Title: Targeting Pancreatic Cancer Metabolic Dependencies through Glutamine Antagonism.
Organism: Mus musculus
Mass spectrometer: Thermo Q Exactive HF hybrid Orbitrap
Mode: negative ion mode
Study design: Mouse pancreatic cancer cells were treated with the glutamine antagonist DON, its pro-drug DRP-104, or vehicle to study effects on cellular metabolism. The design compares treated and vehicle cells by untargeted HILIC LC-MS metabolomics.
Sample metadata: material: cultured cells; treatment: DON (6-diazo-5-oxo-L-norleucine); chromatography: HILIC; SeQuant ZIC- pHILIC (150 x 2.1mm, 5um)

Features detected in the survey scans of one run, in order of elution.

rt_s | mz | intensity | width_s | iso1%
175 | 249.032 | 4.7e4 | 10 | -
175 | 450.261 | 4.6e4 | 24 | -
175 | 351.217 | 4.1e4 | 18 | -
175 | 274.124 | 3.7e4 | 9 | -
175 | 77.992 | 2.8e4 | 18 | -
176 | 94.996 | 1.4e5 | 9 | -
176 | 542.345 | 1.2e5 | 33 | 30
176 | 452.277 | 1.2e5 | 29 | 24
176 | 554.308 | 9.2e4 | 27 | -
176 | 173.024 | 5.4e4 | 11 | -
176 | 381.203 | 4.7e4 | 29 | -
176 | 78.037 | 4.5e4 | 20 | -
176 | 163.112 | 4.3e4 | 19 | -
176 | 166.040 | 4.0e4 | 11 | -
176 | 315.174 | 3.6e4 | 13 | -
176 | 329.232 | 3.5e4 | 16 | -
178 | 438.298 | 1.1e5 | 28 | 22
178 | 466.328 | 5.0e4 | 36 | -
179 | 395.255 | 5.0e4 | 31 | -
179 | 494.324 | 3.1e4 | 31 | -
180 | 168.049 | 5.1e4 | 29 | -
180 | 407.219 | 4.5e4 | 27 | -
180 | 528.292 | 3.8e4 | 25 | 36
182 | 353.232 | 1.3e5 | 14 | 24
182 | 238.108 | 8.1e4 | 249 | -
182 | 121.898 | 6.5e4 | 7 | -
182 | 78.003 | 5.0e4 | 9 | -
182 | 93.017 | 3.5e4 | 8 | -
184 | 107.035 | 1.7e5 | 7 | -
184 | 89.041 | 9.1e4 | 15 | -
184 | 134.893 | 9.1e4 | 16 | -
184 | 138.018 | 3.1e4 | 16 | -
184 | 163.112 | 2.8e4 | 7 | -
184 | 117.927 | 2.8e4 | 19 | -
184 | 141.091 | 2.7e4 | 15 | -
185 | 125.899 | 1.8e5 | 14 | -
187 | 225.007 | 3.1e4 | 10 | -
190 | 129.091 | 1.8e5 | 8 | -
191 | 163.061 | 1.3e5 | 5 | -
191 | 133.051 | 1.0e5 | 10 | -
191 | 157.051 | 8.2e4 | 6 | -
191 | 171.066 | 4.3e4 | 6 | -
191 | 149.046 | 3.9e4 | 13 | -
192 | 171.102 | 4.9e4 | 18 | -
192 | 243.170 | 2.9e4 | 9 | -
195 | 228.160 | 3.7e4 | 10 | -
195 | 369.227 | 2.8e4 | 13 | -
196 | 145.086 | 3.1e4 | 5 | -
197 | 143.914 | 1.0e5 | 6 | -
197 | 207.011 | 4.9e4 | 7 | -
197 | 182.045 | 3.6e4 | 12 | -
197 | 263.149 | 3.2e4 | 7 | -
197 | 229.155 | 2.9e4 | 7 | -
199 | 311.186 | 1.2e5 | 9 | 16
199 | 155.070 | 1.1e5 | 9 | -
199 | 202.108 | 1.0e5 | 7 | -
199 | 236.092 | 8.6e4 | 6 | -
199 | 281.175 | 4.8e4 | 6 | -
199 | 157.086 | 3.4e4 | 10 | -
199 | 187.096 | 3.4e4 | 7 | -
199 | 337.905 | 3.2e4 | 11 | -
199 | 400.093 | 3.2e4 | 12 | -
199 | 199.097 | 3.0e4 | 11 | -
201 | 112.962 | 1.2e5 | 6 | -
201 | 127.896 | 5.2e4 | 175 | -
201 | 78.026 | 3.1e4 | 19 | -
202 | 121.921 | 3.7e4 | 6 | -
202 | 78.004 | 3.4e4 | 7 | -
203 | 68.984 | 5.5e4 | 7 | -
203 | 69.005 | 5.5e4 | 8 | -
203 | 255.160 | 3.4e4 | 7 | -
203 | 121.877 | 3.1e4 | 7 | -
203 | 111.007 | 2.9e4 | 26 | -
205 | 78.027 | 2.9e4 | 7 | -
206 | 213.963 | 5.6e4 | 12 | -
206 | 78.004 | 2.9e4 | 7 | -
208 | 166.092 | 6.3e4 | 19 | -
208 | 91.036 | 5.1e4 | 13 | -
208 | 134.864 | 5.0e4 | 22 | -
211 | 113.007 | 9.9e4 | 11 | -
213 | 131.070 | 8.1e4 | 20 | -
213 | 166.014 | 6.2e4 | 12 | -
214 | 150.001 | 1.0e5 | 11 | -
217 | 121.028 | 4.5e4 | 18 | -
218 | 148.999 | 2.9e4 | 18 | -
220 | 107.035 | 1.2e5 | 6 | -
220 | 107.933 | 8.4e4 | 32 | -
220 | 121.894 | 5.2e4 | 17 | -
220 | 140.070 | 4.3e4 | 32 | -
220 | 78.001 | 4.3e4 | 9 | -
220 | 78.025 | 4.1e4 | 11 | -
220 | 94.963 | 3.6e4 | 10 | -
220 | 255.160 | 3.4e4 | 20 | -
220 | 78.013 | 2.8e4 | 9 | -
220 | 83.024 | 2.8e4 | 6 | -
221 | 121.918 | 5.0e4 | 6 | -
221 | 78.002 | 4.8e4 | 19 | -
222 | 700.526 | 1.4e5 | 130 | 50
222 | 91.037 | 7.5e4 | 19 | -
222 | 121.873 | 6.2e4 | 9 | -
222 | 166.092 | 5.3e4 | 26 | -
222 | 78.036 | 4.4e4 | 17 | -
224 | 167.019 | 1.2e5 | 7 | -
224 | 726.542 | 1.1e5 | 130 | 51
224 | 78.002 | 7.6e4 | 9 | -
224 | 165.900 | 6.9e4 | 6 | -
224 | 166.941 | 6.7e4 | 9 | -
224 | 121.919 | 6.7e4 | 5 | -
224 | 78.025 | 6.4e4 | 5 | -
224 | 93.018 | 5.9e4 | 25 | -
224 | 121.895 | 5.7e4 | 7 | -
224 | 752.558 | 5.3e4 | 15 | -
224 | 849.602 | 5.2e4 | 184 | -
224 | 717.525 | 3.1e4 | 86 | -
225 | 91.005 | 7.3e4 | 13 | -
225 | 143.914 | 4.6e4 | 16 | -
225 | 121.853 | 3.3e4 | 7 | -
225 | 729.561 | 3.2e4 | 28 | 38
225 | 171.138 | 3.1e4 | 10 | -
225 | 121.908 | 2.9e4 | 14 | -
225 | 171.101 | 2.7e4 | 24 | -
225 | 187.060 | 2.6e4 | 25 | -
227 | 169.969 | 1.5e5 | 12 | -
227 | 167.020 | 1.4e5 | 16 | -
227 | 121.897 | 1.3e5 | 8 | -
227 | 78.025 | 9.8e4 | 7 | -
227 | 134.864 | 9.3e4 | 24 | -
227 | 78.014 | 7.9e4 | 9 | -
227 | 744.552 | 6.2e4 | 119 | -
227 | 487.587 | 6.0e4 | 20 | -
227 | 78.037 | 4.5e4 | 6 | -
227 | 121.941 | 4.5e4 | 17 | -
227 | 77.991 | 4.2e4 | 18 | -
227 | 255.307 | 3.6e4 | 26 | -
227 | 94.996 | 3.4e4 | 28 | -
227 | 171.065 | 3.0e4 | 14 | -
227 | 767.542 | 3.0e4 | 13 | -
227 | 707.521 | 2.6e4 | 64 | -
228 | 121.895 | 1.4e5 | 6 | -
228 | 121.917 | 1.2e5 | 7 | -
228 | 78.024 | 1.2e5 | 6 | -
228 | 121.873 | 9.4e4 | 14 | -
228 | 78.013 | 8.7e4 | 6 | -
228 | 78.002 | 6.3e4 | 16 | -
228 | 165.515 | 5.4e4 | 7 | -
228 | 166.443 | 5.1e4 | 11 | -
228 | 77.990 | 4.7e4 | 9 | -
228 | 136.861 | 4.6e4 | 22 | -
228 | 170.019 | 4.1e4 | 24 | -
228 | 121.906 | 3.6e4 | 17 | -
228 | 78.019 | 3.6e4 | 13 | -
228 | 753.562 | 3.1e4 | 23 | -
228 | 78.029 | 2.8e4 | 17 | -
228 | 79.956 | 2.7e4 | 10 | -
230 | 112.984 | 1.1e5 | 8 | -
230 | 121.874 | 1.0e5 | 13 | -
230 | 121.919 | 1.0e5 | 7 | -
230 | 78.003 | 8.8e4 | 10 | -
230 | 91.005 | 6.9e4 | 25 | -
230 | 728.557 | 6.4e4 | 33 | -
230 | 487.579 | 5.9e4 | 14 | -
230 | 165.040 | 4.6e4 | 40 | -
230 | 77.992 | 4.0e4 | 7 | -
230 | 121.852 | 3.7e4 | 16 | -
230 | 121.901 | 3.7e4 | 10 | -
230 | 78.028 | 3.1e4 | 6 | -
230 | 254.911 | 3.1e4 | 13 | -
230 | 78.020 | 2.9e4 | 16 | -
230 | 173.044 | 2.7e4 | 25 | -
230 | 77.968 | 2.6e4 | 16 | -
230 | 78.005 | 2.6e4 | 15 | -
231 | 121.896 | 1.2e5 | 6 | -
231 | 166.943 | 1.2e5 | 6 | -
231 | 848.599 | 1.0e5 | 242 | -
231 | 165.473 | 1.0e5 | 13 | -
231 | 166.485 | 9.7e4 | 14 | -
231 | 78.013 | 6.7e4 | 8 | -
231 | 77.991 | 3.8e4 | 16 | -
231 | 78.027 | 3.5e4 | 14 | -
231 | 203.833 | 3.4e4 | 22 | -
231 | 205.831 | 3.1e4 | 26 | -
233 | 121.918 | 1.1e5 | 19 | -
233 | 78.025 | 7.4e4 | 5 | -
233 | 121.875 | 6.7e4 | 5 | -
233 | 78.004 | 3.8e4 | 19 | -
233 | 78.036 | 2.9e4 | 14 | -
234 | 78.003 | 5.8e4 | 16 | -
234 | 329.287 | 4.3e4 | 149 | -
234 | 702.541 | 3.7e4 | 17 | -
234 | 78.037 | 3.1e4 | 8 | -
234 | 834.619 | 2.9e4 | 281 | -
234 | 171.138 | 2.7e4 | 19 | -
235 | 780.573 | 4.0e4 | 210 | -
235 | 224.802 | 3.4e4 | 54 | -
235 | 745.556 | 2.8e4 | 37 | -
237 | 181.973 | 9.0e4 | 17 | -
237 | 121.877 | 4.7e4 | 6 | -
237 | 121.921 | 4.7e4 | 8 | -
237 | 94.962 | 4.4e4 | 24 | -
237 | 381.203 | 2.8e4 | 15 | -
